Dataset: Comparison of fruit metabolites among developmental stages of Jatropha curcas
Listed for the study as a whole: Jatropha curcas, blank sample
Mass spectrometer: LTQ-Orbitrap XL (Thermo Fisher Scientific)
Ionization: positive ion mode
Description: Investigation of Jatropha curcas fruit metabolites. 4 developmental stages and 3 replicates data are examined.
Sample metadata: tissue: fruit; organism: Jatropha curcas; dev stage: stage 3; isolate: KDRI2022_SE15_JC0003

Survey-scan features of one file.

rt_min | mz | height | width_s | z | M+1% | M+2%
16.50 | 572.293 | 2.0e5 | 8 | 1 | 30 | -
16.50 | 274.176 | 8.2e4 | 8 | - | - | -
16.53 | 599.161 | 5.1e4 | 10 | - | - | -
16.53 | 546.314 | 4.5e4 | 8 | - | - | -
16.53 | 146.118 | 4.5e4 | 10 | - | - | -
16.56 | 256.040 | 8.9e4 | 11 | - | - | -
16.56 | 186.076 | 6.1e4 | 15 | - | - | -
16.56 | 938.650 | 5.8e4 | 8 | - | - | -
16.56 | 280.129 | 4.7e4 | 10 | - | - | -
16.59 | 298.097 | 4.4e5 | 9 | - | - | -
16.59 | 453.139 | 7.6e4 | 7 | - | - | -
16.59 | 918.440 | 6.8e4 | 8 | - | - | -
16.59 | 918.240 | 4.7e4 | 8 | - | - | -
16.62 | 235.186 | 5.6e4 | 17 | - | - | -
16.65 | 769.088 | 4.3e4 | 10 | - | - | -
16.69 | 822.136 | 1.9e5 | 12 | 1 | 37 | -
16.69 | 163.039 | 1.5e5 | 8 | 1 | 17 | -
16.69 | 787.099 | 1.4e5 | 12 | 1 | 43 | -
16.69 | 805.110 | 7.9e4 | 12 | 1 | 46 | -
16.69 | 413.141 | 7.7e4 | 10 | - | - | -
16.72 | 192.581 | 1.2e5 | 10 | - | - | -
16.75 | 163.039 | 3.7e5 | 6 | 1 | 7 | -
16.75 | 425.066 | 1.6e5 | 8 | - | - | -
16.75 | 447.245 | 1.4e5 | 10 | 1 | 21 | -
16.78 | 461.224 | 2.8e5 | 8 | 1 | 19 | -
16.78 | 191.091 | 1.1e5 | 8 | - | - | -
16.78 | 173.081 | 9.0e4 | 10 | - | - | -
16.78 | 819.108 | 8.1e4 | 40 | 1 | 35 | -
16.78 | 600.156 | 5.4e4 | 8 | - | - | -
16.78 | 243.095 | 3.9e4 | 10 | - | - | -
16.82 | 223.108 | 8.3e4 | 10 | - | - | -
16.85 | 143.040 | 1.5e5 | 247 | - | - | -
16.85 | 395.156 | 1.3e5 | 10 | - | - | -
16.85 | 297.139 | 6.1e4 | 8 | - | - | -
16.85 | 235.187 | 4.2e4 | 8 | - | - | -
16.88 | 271.790 | 2.5e5 | 9 | 3 | 56 | -
16.88 | 407.182 | 2.3e5 | 9 | 2 | 30 | -
16.88 | 503.282 | 1.1e5 | 9 | - | - | -
16.88 | 229.071 | 9.7e4 | 11 | - | - | -
16.88 | 1159.329 | 8.0e4 | 9 | 1 | 51 | -
16.88 | 871.266 | 7.8e4 | 7 | 1 | 45 | -
16.88 | 411.454 | 3.8e4 | 19 | - | - | -
16.88 | 374.228 | 3.8e4 | 9 | - | - | -
16.91 | 743.203 | 1.1e5 | 7 | - | - | -
16.91 | 315.071 | 5.3e4 | 7 | - | - | -
16.94 | 502.119 | 1.1e5 | 11 | - | - | -
16.94 | 444.107 | 8.4e4 | 7 | - | - | -
16.94 | 537.209 | 6.4e4 | 8 | - | - | -
16.94 | 267.134 | 4.5e4 | 9 | - | - | -
16.97 | 130.008 | 3.2e5 | 53 | - | - | -
16.97 | 818.105 | 2.3e5 | 108 | - | - | -
16.97 | 230.102 | 5.1e4 | 51 | - | - | -
16.97 | 611.160 | 4.4e4 | 9 | - | - | -
17.00 | 541.281 | 2.0e5 | 341 | - | - | -
17.00 | 485.092 | 5.1e4 | 10 | - | - | -
17.03 | 237.123 | 4.3e4 | 8 | - | - | -
17.07 | 1305.388 | 1.1e5 | 8 | 1 | 54 | -
17.07 | 741.203 | 7.1e4 | 9 | - | - | -
17.07 | 235.175 | 5.4e4 | 36 | - | - | -
17.13 | 1013.272 | 4.6e5 | 10 | 1 | 57 | 19
17.13 | 523.103 | 1.6e5 | 8 | 1 | 24 | -
17.13 | 621.144 | 1.1e5 | 25 | 1 | 34 | -
17.13 | 669.125 | 9.1e4 | 15 | 1 | 36 | -
17.13 | 316.061 | 8.2e4 | 8 | - | - | -
17.13 | 285.097 | 7.5e4 | 8 | - | - | -
17.13 | 435.129 | 7.1e4 | 8 | - | - | -
17.13 | 235.185 | 6.8e4 | 36 | 1 | 23 | -
17.13 | 235.175 | 6.5e4 | 21 | - | - | -
17.13 | 319.058 | 6.0e4 | 13 | - | - | -
17.13 | 1036.482 | 5.5e4 | 8 | 2 | 72 | -
17.13 | 417.118 | 4.1e4 | 8 | - | - | -
17.16 | 379.160 | 2.4e5 | 8 | 1 | 19 | -
17.16 | 180.159 | 2.0e5 | 11 | 1 | 12 | -
17.16 | 397.170 | 1.6e5 | 8 | - | - | -
17.16 | 157.084 | 1.5e5 | 11 | - | - | -
17.16 | 152.128 | 1.5e5 | 11 | - | - | -
17.16 | 414.197 | 1.1e5 | 10 | - | - | -
17.16 | 117.091 | 7.4e4 | 11 | - | - | -
17.16 | 437.144 | 5.7e4 | 17 | - | - | -
17.16 | 623.119 | 5.5e4 | 13 | 1 | 37 | -
17.16 | 181.050 | 4.6e4 | 8 | - | - | -
17.16 | 1179.305 | 4.1e4 | 10 | - | - | -
17.16 | 637.117 | 4.1e4 | 11 | - | - | -
17.16 | 817.073 | 3.9e4 | 30 | - | - | -
17.19 | 546.278 | 8.3e4 | 153 | - | - | -
17.19 | 1129.122 | 6.5e4 | 10 | 1 | 49 | -
17.19 | 1109.493 | 4.9e4 | 12 | 2 | 94 | -
17.19 | 339.571 | 4.8e4 | 15 | 2 | 41 | -
17.23 | 188.071 | 3.8e5 | 8 | - | - | -
17.23 | 909.209 | 2.3e5 | 10 | 1 | 50 | 17
17.23 | 281.113 | 1.7e5 | 10 | - | - | -
17.23 | 316.187 | 7.0e4 | 14 | - | - | -
17.23 | 803.251 | 6.9e4 | 8 | - | - | -
17.23 | 295.129 | 5.7e4 | 8 | - | - | -
17.26 | 476.260 | 3.4e5 | 10 | 1 | 24 | -
17.26 | 231.170 | 3.0e5 | 10 | - | - | -
17.26 | 283.118 | 9.2e4 | 8 | - | - | -
17.26 | 968.231 | 8.5e4 | 8 | 1 | 45 | -
17.26 | 789.151 | 6.1e4 | 10 | 1 | 29 | -
17.26 | 145.086 | 5.1e4 | 12 | - | - | -
17.29 | 664.172 | 1.1e5 | 10 | 1 | 33 | -
17.29 | 265.143 | 1.0e5 | 8 | - | - | -
17.29 | 424.174 | 5.9e4 | 8 | - | - | -
17.29 | 613.176 | 5.0e4 | 10 | - | - | -
17.32 | 300.202 | 3.5e5 | 10 | 1 | 13 | -
17.32 | 599.197 | 1.6e5 | 10 | 1 | 23 | -
17.32 | 283.175 | 1.6e5 | 10 | - | - | -
17.32 | 328.233 | 1.5e5 | 10 | - | - | -
17.32 | 299.076 | 1.2e5 | 17 | 1 | 20 | -
17.32 | 477.124 | 1.0e5 | 10 | - | - | -
17.32 | 153.018 | 9.4e4 | 8 | - | - | -
17.32 | 431.286 | 6.0e4 | 8 | - | - | -
17.32 | 616.224 | 5.8e4 | 10 | - | - | -
17.32 | 305.157 | 5.0e4 | 10 | - | - | -
17.32 | 495.135 | 4.0e4 | 8 | - | - | -
17.32 | 689.183 | 3.9e4 | 8 | - | - | -
17.35 | 467.082 | 4.3e5 | 10 | 1 | 20 | -
17.35 | 887.261 | 2.8e5 | 10 | 1 | 37 | 11
17.35 | 986.205 | 2.5e5 | 8 | - | - | -
17.35 | 282.537 | 1.9e5 | 10 | 2 | 26 | -
17.35 | 507.074 | 1.8e5 | 10 | - | - | -
17.35 | 527.061 | 1.8e5 | 10 | 1 | 25 | -
17.35 | 297.061 | 1.5e5 | 10 | - | - | -
17.35 | 279.050 | 9.9e4 | 10 | - | - | -
17.35 | 1052.458 | 9.4e4 | 10 | 2 | 130 | -
17.35 | 290.523 | 9.1e4 | 10 | - | - | -
17.35 | 523.049 | 8.0e4 | 10 | 1 | 30 | -
17.35 | 629.135 | 7.1e4 | 8 | - | - | -
17.35 | 509.051 | 5.8e4 | 10 | - | - | -
17.39 | 171.029 | 1.2e5 | 10 | - | - | -
17.39 | 743.203 | 1.2e5 | 12 | 1 | 36 | -
17.39 | 274.548 | 7.1e4 | 12 | - | - | -
17.39 | 1093.367 | 6.1e4 | 10 | - | - | -
17.39 | 375.129 | 5.5e4 | 10 | - | - | -
17.39 | 555.056 | 5.5e4 | 10 | - | - | -
17.39 | 275.542 | 5.1e4 | 10 | - | - | -
17.42 | 677.208 | 1.3e5 | 12 | 1 | 31 | -
17.42 | 498.292 | 7.6e4 | 10 | - | - | -
17.42 | 656.182 | 6.0e4 | 15 | - | - | -
17.45 | 959.100 | 1.3e5 | 8 | 1 | 59 | -
17.45 | 380.091 | 8.8e4 | 10 | - | - | -
17.48 | 1145.117 | 1.1e5 | 25 | 1 | 62 | 31
17.48 | 615.192 | 1.1e5 | 8 | - | - | -
17.48 | 300.192 | 6.6e4 | 17 | - | - | -
17.48 | 438.103 | 6.3e4 | 8 | - | - | -
17.48 | 344.218 | 5.3e4 | 8 | - | - | -
17.48 | 641.561 | 5.2e4 | 13 | 2 | 53 | -
17.48 | 1332.166 | 4.9e4 | 19 | 1 | 65 | -
17.52 | 819.089 | 2.8e5 | 11 | 1 | 36 | -
17.52 | 206.045 | 1.1e5 | 7 | - | - | -
17.52 | 1301.335 | 9.2e4 | 9 | 1 | 88 | -
17.52 | 589.319 | 6.5e4 | 7 | - | - | -
17.55 | 346.150 | 2.3e5 | 9 | - | - | -
17.55 | 1006.137 | 1.1e5 | 9 | 1 | 45 | -
17.55 | 235.175 | 6.4e4 | 21 | - | - | -
17.58 | 435.129 | 2.0e5 | 9 | 1 | 24 | -
17.58 | 398.202 | 1.8e5 | 11 | - | - | -
17.58 | 235.185 | 7.5e4 | 66 | - | - | -
17.58 | 321.112 | 4.6e4 | 7 | - | - | -
17.58 | 648.556 | 4.0e4 | 13 | - | - | -
17.61 | 1258.660 | 1.4e5 | 9 | - | - | -
17.61 | 273.076 | 3.7e4 | 7 | - | - | -
17.64 | 497.092 | 1.2e5 | 17 | 1 | 28 | -
17.64 | 262.155 | 8.2e4 | 8 | - | - | -
17.64 | 694.234 | 7.2e4 | 10 | - | - | -
17.64 | 659.197 | 4.7e4 | 10 | - | - | -
17.64 | 178.036 | 4.5e4 | 153 | - | - | -
17.67 | 163.097 | 3.7e5 | 10 | - | - | -
17.67 | 325.149 | 2.5e5 | 10 | 1 | 19 | -
17.67 | 275.121 | 2.0e5 | 10 | 2 | 32 | -
17.67 | 395.113 | 1.2e5 | 10 | - | - | -
17.67 | 117.091 | 1.1e5 | 10 | - | - | -
17.67 | 251.653 | 8.1e4 | 8 | - | - | -
17.67 | 347.131 | 8.0e4 | 10 | - | - | -
17.67 | 202.565 | 4.0e4 | 8 | - | - | -
17.70 | 583.166 | 8.1e4 | 10 | - | - | -
17.70 | 316.223 | 7.9e4 | 10 | - | - | -
17.70 | 163.075 | 6.0e4 | 10 | - | - | -
17.74 | 234.134 | 2.1e5 | 9 | - | - | -
17.74 | 176.013 | 9.4e4 | 301 | - | - | -
17.74 | 1109.095 | 4.6e4 | 11 | 1 | 54 | -
17.77 | 1004.121 | 1.2e5 | 28 | 1 | 50 | -
17.77 | 611.161 | 1.1e5 | 8 | 1 | 27 | -
17.77 | 346.128 | 6.4e4 | 8 | - | - | -
17.77 | 215.013 | 4.2e4 | 15 | - | - | -
17.77 | 818.076 | 4.2e4 | 28 | - | - | -
17.80 | 127.039 | 2.4e5 | 232 | - | - | -
17.80 | 332.181 | 8.2e4 | 9 | - | - | -
17.80 | 415.198 | 5.7e4 | 37 | - | - | -
17.80 | 148.019 | 3.9e4 | 74 | - | - | -
17.83 | 467.118 | 2.4e5 | 9 | 1 | 22 | -
17.83 | 799.062 | 1.2e5 | 28 | 1 | 46 | -
17.83 | 826.131 | 1.0e5 | 11 | 1 | 33 | -
17.83 | 639.083 | 6.6e4 | 11 | - | - | -
17.83 | 265.154 | 4.9e4 | 8 | - | - | -
17.83 | 438.103 | 4.3e4 | 9 | - | - | -
17.86 | 983.063 | 2.2e5 | 15 | 1 | 46 | -
17.86 | 967.069 | 2.0e5 | 36 | 1 | 46 | 14
17.86 | 305.065 | 1.6e5 | 9 | - | - | -
17.86 | 817.073 | 1.3e5 | 23 | - | - | -
17.86 | 1154.117 | 1.0e5 | 32 | 1 | 46 | 19
17.86 | 430.208 | 9.9e4 | 7 | - | - | -
17.86 | 171.035 | 8.3e4 | 191 | - | - | -
17.89 | 1170.112 | 8.2e4 | 13 | 1 | 55 | -
17.92 | 130.008 | 2.7e5 | 47 | - | - | -
17.92 | 362.181 | 5.2e4 | 8 | - | - | -
17.95 | 541.615 | 7.0e4 | 83 | - | - | -
17.95 | 613.176 | 5.6e4 | 9 | - | - | -
17.95 | 564.268 | 5.0e4 | 21 | - | - | -
17.95 | 1127.106 | 4.9e4 | 17 | 1 | 59 | -
17.99 | 295.139 | 1.7e5 | 9 | - | - | -
17.99 | 319.097 | 9.6e4 | 9 | - | - | -
17.99 | 1416.180 | 8.5e4 | 9 | 1 | 61 | -
17.99 | 317.121 | 3.8e4 | 7 | - | - | -
18.02 | 312.165 | 3.1e5 | 9 | 1 | 13 | -
18.02 | 360.129 | 5.5e4 | 7 | - | - | -
18.05 | 915.110 | 1.6e5 | 9 | 1 | 37 | 11
18.05 | 235.175 | 7.0e4 | 69 | - | - | -
18.05 | 312.144 | 5.8e4 | 7 | - | - | -
18.08 | 398.202 | 1.7e5 | 9 | 1 | 18 | -
18.08 | 668.109 | 1.0e5 | 9 | 1 | 22 | -
18.08 | 160.076 | 9.5e4 | 9 | - | - | -
18.08 | 1102.159 | 7.5e4 | 9 | 1 | 51 | -
18.08 | 1013.271 | 5.5e4 | 9 | 1 | 77 | -
18.08 | 253.164 | 3.9e4 | 17 | - | - | -
18.11 | 415.448 | 5.7e4 | 47 | 2 | 37 | -
18.11 | 299.076 | 4.8e4 | 15 | - | - | -
18.14 | 192.061 | 4.9e4 | 47 | - | - | -
18.17 | 467.082 | 3.4e5 | 9 | 1 | 22 | -
18.17 | 654.130 | 9.8e4 | 9 | 1 | 29 | -
18.17 | 985.081 | 7.2e4 | 28 | - | - | -
18.17 | 399.165 | 5.6e4 | 8 | - | - | -
18.17 | 376.160 | 4.6e4 | 8 | - | - | -
18.17 | 952.106 | 4.4e4 | 11 | 1 | 55 | -
18.17 | 110.020 | 4.2e4 | 30 | - | - | -
18.21 | 344.228 | 1.7e5 | 9 | - | - | -
18.21 | 887.261 | 4.7e4 | 8 | - | - | -
18.24 | 674.336 | 1.5e5 | 7 | 1 | 27 | -
18.24 | 605.148 | 1.3e5 | 13 | 1 | 27 | -
18.24 | 193.086 | 6.7e4 | 9 | - | - | -
18.24 | 327.202 | 4.3e4 | 9 | - | - | -
18.24 | 183.065 | 4.3e4 | 9 | - | - | -
18.27 | 435.129 | 1.1e5 | 13 | 1 | 21 | -
18.27 | 653.130 | 9.3e4 | 13 | - | - | -
18.27 | 331.573 | 7.6e4 | 15 | 2 | 26 | -
18.27 | 607.124 | 5.7e4 | 13 | - | - | -
18.27 | 311.060 | 4.7e4 | 11 | - | - | -
18.27 | 1101.495 | 4.4e4 | 11 | 2 | 139 | -
18.30 | 652.812 | 3.2e5 | 7 | 2 | 46 | -
18.30 | 455.110 | 4.5e4 | 9 | - | - | -
18.30 | 621.122 | 4.3e4 | 17 | - | - | -
18.30 | 893.248 | 4.2e4 | 8 | 1 | 44 | -
18.33 | 888.293 | 3.3e5 | 11 | 1 | 52 | 12
18.33 | 579.150 | 1.8e5 | 9 | 1 | 29 | 17
18.33 | 1144.133 | 1.3e5 | 9 | 1 | 51 | -
18.33 | 945.121 | 9.9e4 | 9 | 1 | 42 | -
18.33 | 941.230 | 7.7e4 | 9 | 1 | 42 | -
18.33 | 213.112 | 4.4e4 | 9 | - | - | -
18.36 | 436.218 | 2.3e5 | 10 | 1 | 26 | -
18.36 | 419.191 | 1.1e5 | 10 | 1 | 24 | -
18.36 | 318.202 | 6.5e4 | 9 | - | - | -
18.36 | 893.214 | 5.8e4 | 8 | - | - | -
18.36 | 443.149 | 5.5e4 | 8 | - | - | -
18.36 | 441.173 | 4.1e4 | 10 | - | - | -
18.39 | 344.134 | 4.2e5 | 10 | 1 | 15 | -
18.39 | 295.165 | 1.2e5 | 8 | - | - | -
18.39 | 1020.263 | 7.1e4 | 10 | - | - | -
18.39 | 397.071 | 6.0e4 | 8 | - | - | -
18.39 | 360.213 | 4.3e4 | 8 | - | - | -
18.42 | 1170.113 | 2.1e5 | 11 | 1 | 71 | 19
18.42 | 332.218 | 1.9e5 | 8 | - | - | -
18.46 | 209.544 | 1.7e5 | 7 | - | - | -
18.46 | 451.124 | 1.1e5 | 9 | - | - | -
18.46 | 776.204 | 9.0e4 | 7 | 1 | 39 | -
18.46 | 938.294 | 4.7e4 | 5 | - | - | -
18.49 | 356.134 | 4.5e5 | 10 | 1 | 15 | -
18.49 | 449.108 | 4.4e5 | 14 | 1 | 23 | -
18.49 | 165.055 | 4.0e5 | 10 | 1 | 9 | -
18.49 | 867.214 | 3.9e5 | 9 | 1 | 51 | 16
18.49 | 420.187 | 1.7e5 | 11 | 1 | 17 | -
18.49 | 353.664 | 1.2e5 | 7 | 2 | 41 | -
18.49 | 677.208 | 1.0e5 | 9 | 1 | 43 | -
18.49 | 951.075 | 8.3e4 | 16 | 1 | 49 | -
18.49 | 543.129 | 5.7e4 | 14 | 1 | 23 | -
18.49 | 192.069 | 5.7e4 | 10 | - | - | -
18.49 | 455.077 | 5.4e4 | 12 | - | - | -
18.49 | 339.087 | 5.0e4 | 10 | - | - | -
18.49 | 207.102 | 4.7e4 | 12 | - | - | -
18.49 | 190.050 | 4.3e4 | 9 | - | - | -
18.51 | 694.235 | 4.2e5 | 8 | 1 | 29 | 6
18.51 | 1039.267 | 2.8e5 | 8 | 1 | 47 | -
18.51 | 361.090 | 2.5e5 | 12 | 1 | 17 | -
18.51 | 358.081 | 2.1e5 | 12 | 2 | 36 | -
18.51 | 527.131 | 1.8e5 | 8 | 2 | 44 | -
18.51 | 1006.211 | 1.4e5 | 12 | 1 | 45 | 20
18.51 | 699.190 | 1.2e5 | 8 | 1 | 46 | -
18.51 | 377.063 | 1.2e5 | 12 | 1 | 18 | -
18.51 | 696.182 | 8.2e4 | 8 | - | - | -
18.51 | 383.072 | 7.7e4 | 12 | - | - | -
18.51 | 384.165 | 7.3e4 | 7 | - | - | -
18.51 | 721.173 | 5.8e4 | 8 | - | - | -
18.51 | 947.382 | 5.7e4 | 8 | 1 | 57 | -
18.51 | 350.092 | 4.8e4 | 8 | - | - | -
18.51 | 881.230 | 3.8e4 | 10 | 1 | 48 | -
18.51 | 279.063 | 3.8e4 | 14 | - | - | -
18.54 | 339.118 | 1.5e5 | 10 | 1 | 18 | -
18.54 | 339.097 | 1.2e5 | 10 | - | - | -
18.54 | 218.550 | 9.5e4 | 12 | - | - | -
18.54 | 979.466 | 8.1e4 | 12 | 2 | 111 | -
18.54 | 339.129 | 5.6e4 | 7 | - | - | -
18.54 | 210.046 | 4.7e4 | 10 | - | - | -
18.54 | 366.067 | 4.4e4 | 7 | - | - | -
18.54 | 288.017 | 4.1e4 | 12 | - | - | -
18.57 | 230.058 | 1.3e5 | 14 | - | - | -
18.57 | 339.114 | 1.1e5 | 8 | 1 | 25 | -
18.57 | 439.033 | 4.1e4 | 9 | - | - | -
18.60 | 668.110 | 2.6e5 | 16 | 1 | 24 | 6
18.60 | 389.239 | 8.7e4 | 9 | - | - | -
18.60 | 500.308 | 6.0e4 | 7 | - | - | -
18.60 | 288.192 | 4.8e4 | 9 | - | - | -
18.63 | 1155.277 | 1.2e5 | 9 | 1 | 59 | -
18.63 | 307.092 | 6.7e4 | 8 | - | - | -
18.63 | 1141.086 | 4.9e4 | 7 | - | - | -
18.66 | 611.161 | 2.1e5 | 11 | 1 | 24 | -
18.66 | 302.207 | 1.6e5 | 11 | - | - | -
18.66 | 952.106 | 6.4e4 | 13 | 1 | 49 | -
18.66 | 563.933 | 5.0e4 | 24 | - | - | -
18.66 | 209.117 | 4.8e4 | 24 | - | - | -
18.69 | 130.008 | 2.6e5 | 33 | - | - | -
18.69 | 406.164 | 2.3e5 | 31 | 1 | 19 | 7
18.69 | 135.102 | 6.2e4 | 19 | - | - | -
18.73 | 347.134 | 2.0e5 | 9 | - | - | -
18.73 | 445.266 | 1.1e5 | 7 | 1 | 27 | -
18.73 | 235.175 | 6.0e4 | 26 | - | - | -
18.73 | 288.134 | 4.5e4 | 7 | - | - | -
18.76 | 185.081 | 2.5e5 | 9 | - | - | -
18.76 | 251.034 | 1.9e5 | 46 | - | - | -
18.76 | 411.700 | 9.5e4 | 24 | - | - | -
18.76 | 235.186 | 7.8e4 | 149 | 1 | 17 | -
18.76 | 411.951 | 6.7e4 | 26 | - | - | -
18.76 | 297.040 | 5.6e4 | 47 | - | - | -
18.76 | 792.126 | 5.2e4 | 13 | - | - | -
18.79 | 177.034 | 4.7e5 | 47 | - | - | -
18.79 | 121.122 | 4.2e5 | 201 | - | - | -
18.79 | 893.214 | 1.3e5 | 9 | 1 | 47 | 13
18.79 | 265.155 | 1.1e5 | 9 | - | - | -
18.79 | 329.175 | 7.7e4 | 7 | - | - | -
18.79 | 793.109 | 6.9e4 | 17 | 1 | 54 | -
18.79 | 775.099 | 6.8e4 | 15 | 1 | 30 | -
18.79 | 652.115 | 5.8e4 | 9 | - | - | -
18.79 | 415.198 | 5.2e4 | 33 | - | - | -
18.79 | 150.014 | 4.9e4 | 37 | - | - | -
18.79 | 207.985 | 4.6e4 | 37 | - | - | -
18.82 | 355.102 | 1.3e5 | 9 | 1 | 19 | -
18.82 | 619.093 | 1.0e5 | 13 | 1 | 30 | -
18.82 | 130.526 | 5.9e4 | 22 | - | - | -
18.82 | 130.159 | 4.8e4 | 29 | - | - | -
18.82 | 487.287 | 4.6e4 | 7 | - | - | -
18.82 | 829.219 | 4.5e4 | 13 | 1 | 49 | -
18.82 | 346.197 | 4.4e4 | 11 | - | - | -
18.85 | 595.166 | 5.9e4 | 11 | - | - | -
18.85 | 204.027 | 5.6e4 | 26 | - | - | -
18.88 | 1184.128 | 3.3e5 | 20 | 1 | 54 | 32
18.91 | 974.148 | 1.1e5 | 9 | - | - | -
18.91 | 637.104 | 1.0e5 | 15 | - | - | -
18.91 | 957.121 | 6.7e4 | 11 | 1 | 37 | -
18.91 | 307.092 | 5.0e4 | 11 | - | - | -
18.94 | 114.091 | 1.9e5 | 13 | - | - | -
18.94 | 420.186 | 8.7e4 | 9 | - | - | -
18.94 | 1211.252 | 6.0e4 | 7 | 1 | 52 | -
18.94 | 603.027 | 5.7e4 | 16 | - | - | -
18.94 | 611.161 | 4.5e4 | 11 | - | - | -
18.94 | 415.699 | 4.3e4 | 18 | - | - | -
18.94 | 567.171 | 4.0e4 | 9 | - | - | -
18.97 | 130.008 | 3.1e5 | 39 | - | - | -
18.97 | 272.150 | 2.1e5 | 7 | 2 | 39 | -
18.97 | 245.186 | 1.4e5 | 9 | - | - | -
18.97 | 603.132 | 7.8e4 | 9 | 1 | 26 | -
18.97 | 330.565 | 4.9e4 | 11 | - | - | -
18.97 | 1161.293 | 4.6e4 | 7 | - | - | -
18.97 | 338.552 | 4.5e4 | 9 | - | - | -
19.00 | 388.254 | 1.4e5 | 9 | - | - | -
19.00 | 400.218 | 7.8e4 | 9 | - | - | -
19.00 | 546.278 | 6.6e4 | 49 | - | - | -
19.06 | 1128.138 | 4.3e5 | 9 | 1 | 55 | 19
19.06 | 361.050 | 1.0e5 | 11 | - | - | -
19.06 | 139.039 | 8.1e4 | 7 | - | - | -
19.06 | 216.094 | 7.0e4 | 7 | - | - | -
19.06 | 1401.191 | 6.9e4 | 7 | - | - | -
19.06 | 151.039 | 6.6e4 | 39 | - | - | -
19.06 | 206.047 | 6.6e4 | 9 | - | - | -
19.06 | 185.534 | 5.4e4 | 9 | - | - | -
19.06 | 123.044 | 4.7e4 | 9 | - | - | -
19.06 | 603.531 | 4.5e4 | 9 | - | - | -
19.06 | 407.055 | 4.5e4 | 9 | - | - | -
19.06 | 535.271 | 4.2e4 | 23 | - | - | -
19.06 | 374.145 | 3.8e4 | 7 | - | - | -
19.09 | 165.055 | 9.1e4 | 11 | - | - | -
19.09 | 909.209 | 6.0e4 | 7 | 1 | 47 | -
19.09 | 327.108 | 5.3e4 | 9 | - | - | -
